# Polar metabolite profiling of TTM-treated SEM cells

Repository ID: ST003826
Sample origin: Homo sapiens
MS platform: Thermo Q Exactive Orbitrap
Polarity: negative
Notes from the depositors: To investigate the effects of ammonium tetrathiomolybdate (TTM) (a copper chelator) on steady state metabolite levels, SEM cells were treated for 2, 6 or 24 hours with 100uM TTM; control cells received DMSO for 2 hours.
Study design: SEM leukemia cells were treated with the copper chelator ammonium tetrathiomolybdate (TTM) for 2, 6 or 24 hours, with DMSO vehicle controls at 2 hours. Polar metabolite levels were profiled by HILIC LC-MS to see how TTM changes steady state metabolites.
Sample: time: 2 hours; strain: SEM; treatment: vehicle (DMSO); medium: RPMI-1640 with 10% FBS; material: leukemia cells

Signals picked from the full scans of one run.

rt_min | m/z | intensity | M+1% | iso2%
9.09 | 419.063 | 3.1e6 | 15 | -
9.09 | 277.037 | 2.9e6 | 13 | -
9.09 | 171.030 | 1.9e6 | - | -
9.09 | 168.030 | 1.9e6 | - | -
9.09 | 269.013 | 1.3e6 | - | -
9.09 | 409.080 | 1.1e6 | - | -
9.09 | 418.067 | 9.9e5 | - | -
9.09 | 295.885 | 9.3e5 | - | -
9.09 | 421.079 | 7.3e5 | - | -
9.09 | 379.068 | 6.6e5 | - | -
9.09 | 236.049 | 5.9e5 | - | -
9.09 | 408.083 | 4.4e5 | - | -
9.09 | 352.068 | 3.5e5 | - | -
9.09 | 125.035 | 3.1e5 | - | -
9.09 | 208.025 | 3.0e5 | - | -
9.09 | 509.095 | 2.8e5 | - | -
9.09 | 96.009 | 2.5e5 | - | -
9.11 | 178.035 | 4.4e5 | - | -
9.11 | 247.093 | 3.6e5 | - | -
9.11 | 457.085 | 3.0e5 | - | -
9.11 | 157.050 | 2.9e5 | - | -
9.11 | 429.088 | 2.4e5 | - | -
9.11 | 155.046 | 2.4e5 | - | -
9.13 | 166.054 | 1.0e6 | - | -
9.13 | 100.040 | 6.4e5 | - | -
9.13 | 111.045 | 2.7e5 | - | -
9.13 | 164.035 | 2.6e5 | - | -
9.15 | 151.040 | 2.6e5 | - | -
9.15 | 185.028 | 2.5e5 | - | -
9.17 | 497.094 | 1.4e6 | - | -
9.17 | 435.058 | 6.4e5 | - | -
9.17 | 397.025 | 5.8e5 | - | -
9.17 | 186.004 | 5.6e5 | - | -
9.17 | 346.991 | 5.3e5 | - | -
9.17 | 374.090 | 3.5e5 | - | -
9.17 | 314.088 | 2.2e5 | - | -
9.19 | 325.058 | 2.2e6 | - | -
9.19 | 152.035 | 1.3e6 | - | -
9.19 | 113.035 | 1.1e6 | - | -
9.19 | 114.019 | 8.6e5 | - | -
9.19 | 166.051 | 6.4e5 | - | -
9.19 | 425.073 | 3.4e5 | - | -
9.19 | 238.035 | 2.5e5 | - | -
9.21 | 261.072 | 3.5e6 | 11 | -
9.21 | 439.090 | 1.4e6 | - | -
9.21 | 136.040 | 5.8e5 | - | -
9.21 | 188.028 | 3.8e5 | - | -
9.21 | 438.093 | 3.4e5 | - | -
9.21 | 194.038 | 3.2e5 | - | -
9.21 | 496.098 | 3.0e5 | - | -
9.21 | 333.027 | 3.0e5 | - | -
9.21 | 167.993 | 2.3e5 | - | -
9.22 | 184.025 | 2.8e6 | - | -
9.22 | 190.072 | 6.3e5 | - | -
9.22 | 279.071 | 4.3e5 | - | -
9.22 | 224.056 | 3.5e5 | - | -
9.22 | 278.088 | 2.7e5 | - | -
9.24 | 255.050 | 5.9e5 | - | -
9.24 | 86.025 | 2.5e5 | - | -
9.26 | 169.014 | 3.2e6 | 8 | -
9.28 | 295.047 | 7.4e5 | - | -
9.28 | 180.030 | 6.9e5 | - | -
9.28 | 293.033 | 4.6e5 | - | -
9.28 | 153.030 | 3.9e5 | - | -
9.28 | 275.021 | 3.9e5 | - | -
9.28 | 463.108 | 3.3e5 | - | -
9.28 | 324.093 | 2.7e5 | - | -
9.28 | 345.082 | 2.6e5 | - | -
9.30 | 393.103 | 1.0e6 | - | -
9.30 | 76.970 | 1.0e6 | - | -
9.30 | 231.062 | 7.7e5 | - | -
9.30 | 248.049 | 7.6e5 | - | -
9.30 | 172.958 | 6.0e5 | - | -
9.30 | 96.977 | 5.5e5 | - | -
9.30 | 151.025 | 4.3e5 | - | -
9.30 | 374.072 | 2.5e5 | - | -
9.30 | 186.040 | 2.1e5 | - | -
9.32 | 348.056 | 5.0e5 | - | -
9.32 | 130.998 | 2.9e5 | - | -
9.32 | 200.028 | 2.6e5 | - | -
9.34 | 381.093 | 2.1e6 | - | -
9.34 | 396.970 | 4.8e5 | - | -
9.34 | 379.113 | 4.0e5 | - | -
9.34 | 100.985 | 2.9e5 | - | -
9.34 | 389.053 | 2.7e5 | - | -
9.34 | 191.056 | 2.5e5 | - | -
9.36 | 210.040 | 6.1e5 | - | -
9.36 | 222.004 | 5.5e5 | - | -
9.36 | 535.025 | 4.1e5 | - | -
9.36 | 358.077 | 3.0e5 | - | -
9.38 | 288.083 | 1.6e6 | - | -
9.40 | 178.043 | 4.3e5 | - | -
9.42 | 249.042 | 3.0e6 | - | -
9.42 | 362.993 | 1.2e6 | - | -
9.42 | 260.992 | 1.1e6 | - | -
9.42 | 305.032 | 8.0e5 | - | -
9.42 | 146.038 | 5.7e5 | - | -
9.42 | 460.960 | 5.7e5 | - | -
9.42 | 178.992 | 5.3e5 | - | -
9.42 | 479.084 | 5.2e5 | - | -
